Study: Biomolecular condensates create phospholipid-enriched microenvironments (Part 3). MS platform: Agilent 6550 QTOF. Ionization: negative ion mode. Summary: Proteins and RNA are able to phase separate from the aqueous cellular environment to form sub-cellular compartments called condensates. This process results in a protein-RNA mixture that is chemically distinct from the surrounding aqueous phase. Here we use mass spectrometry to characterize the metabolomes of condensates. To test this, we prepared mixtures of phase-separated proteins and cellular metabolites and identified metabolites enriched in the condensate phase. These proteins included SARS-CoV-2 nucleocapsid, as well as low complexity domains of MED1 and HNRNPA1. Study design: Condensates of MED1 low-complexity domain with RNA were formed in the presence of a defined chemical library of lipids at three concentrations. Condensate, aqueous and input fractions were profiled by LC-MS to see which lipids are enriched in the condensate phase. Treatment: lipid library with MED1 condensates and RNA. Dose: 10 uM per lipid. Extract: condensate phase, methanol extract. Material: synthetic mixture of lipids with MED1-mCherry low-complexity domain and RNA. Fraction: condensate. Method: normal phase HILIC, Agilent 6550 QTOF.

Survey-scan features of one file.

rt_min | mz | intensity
4.37 | 445.076 | 9.3e4
4.38 | 152.987 | 1.5e6
4.38 | 289.277 | 4.9e4
4.42 | 155.001 | 6.6e4
4.58 | 116.929 | 2.7e5
4.75 | 158.939 | 4.6e4
4.76 | 145.540 | 9.7e4
4.86 | 145.039 | 8.7e5
4.88 | 123.044 | 1.4e5
5.23 | 138.971 | 6.2e4
5.24 | 167.002 | 4.6e4
5.44 | 496.268 | 6.9e5
5.44 | 788.359 | 4.6e5
5.54 | 152.987 | 1.6e6
5.56 | 445.076 | 1.3e5
5.56 | 182.997 | 7.8e4
5.81 | 291.152 | 1.5e6
5.87 | 405.027 | 8.4e4
5.92 | 112.938 | 2.9e5
5.92 | 289.272 | 4.3e4
6.12 | 138.971 | 9.1e4
6.12 | 138.983 | 6.6e4
6.17 | 289.281 | 4.6e4
6.37 | 289.274 | 4.6e4
6.40 | 138.985 | 4.5e4
6.47 | 289.271 | 4.8e4
6.55 | 144.996 | 4.8e4
6.78 | 605.156 | 3.5e5
6.91 | 289.275 | 5.0e4
6.95 | 292.087 | 3.3e6
6.95 | 389.049 | 5.4e4
7.18 | 335.048 | 4.4e5
7.20 | 315.042 | 1.7e5
7.21 | 161.021 | 2.1e5
7.33 | 452.278 | 9.5e4
7.39 | 147.030 | 6.2e4
7.51 | 171.067 | 2.6e5
7.62 | 701.326 | 9.9e4
7.62 | 409.236 | 8.1e4
7.62 | 919.227 | 7.5e4
7.66 | 146.010 | 5.7e4
7.81 | 333.059 | 5.8e5
7.81 | 625.149 | 1.4e5
7.81 | 466.293 | 4.4e4
7.87 | 369.060 | 1.4e5
7.87 | 187.097 | 7.7e4
7.94 | 351.050 | 2.0e5
7.97 | 248.082 | 5.5e4
7.99 | 117.020 | 7.4e4
8.01 | 194.906 | 1.8e5
8.09 | 171.067 | 4.8e5
8.09 | 174.041 | 3.8e5
8.09 | 313.065 | 2.4e5
8.09 | 127.077 | 7.1e4
8.12 | 160.026 | 4.2e5
8.19 | 627.137 | 4.2e4
8.25 | 314.966 | 4.6e4
8.27 | 133.015 | 5.2e6
8.27 | 115.004 | 1.9e5
8.27 | 236.988 | 1.5e5
8.29 | 235.993 | 4.2e4
8.30 | 264.967 | 4.3e4
8.32 | 188.983 | 4.2e4
8.37 | 292.946 | 1.0e5
8.37 | 288.951 | 5.8e4
8.39 | 234.923 | 7.4e4
8.42 | 88.988 | 2.9e5
8.42 | 176.056 | 6.8e4
8.44 | 292.892 | 1.9e5
8.44 | 310.902 | 1.2e5
8.44 | 116.928 | 1.1e5
8.45 | 272.089 | 2.8e5
8.47 | 190.036 | 8.2e5
8.47 | 792.576 | 4.2e5
8.47 | 511.819 | 2.6e5
8.47 | 204.052 | 7.2e4
8.47 | 878.600 | 4.5e4
8.47 | 273.084 | 4.4e4
8.47 | 172.025 | 4.3e4
8.55 | 232.925 | 4.9e5
8.55 | 830.521 | 9.1e4
8.55 | 233.925 | 7.6e4
8.57 | 389.051 | 2.7e6
8.57 | 252.915 | 1.9e5
8.57 | 246.941 | 8.9e4
8.57 | 467.027 | 5.6e4
8.57 | 449.017 | 4.3e4
8.59 | 96.961 | 2.5e6
8.59 | 174.938 | 1.9e6
8.59 | 176.935 | 1.4e5
8.59 | 98.957 | 1.2e5
8.59 | 175.938 | 1.0e5
8.59 | 196.977 | 6.3e4
8.62 | 144.995 | 4.7e4
8.63 | 718.397 | 2.5e5
8.63 | 455.757 | 1.7e5
8.63 | 115.921 | 1.6e5
8.63 | 130.944 | 1.1e5
8.63 | 100.934 | 7.1e4
8.63 | 708.481 | 4.6e4
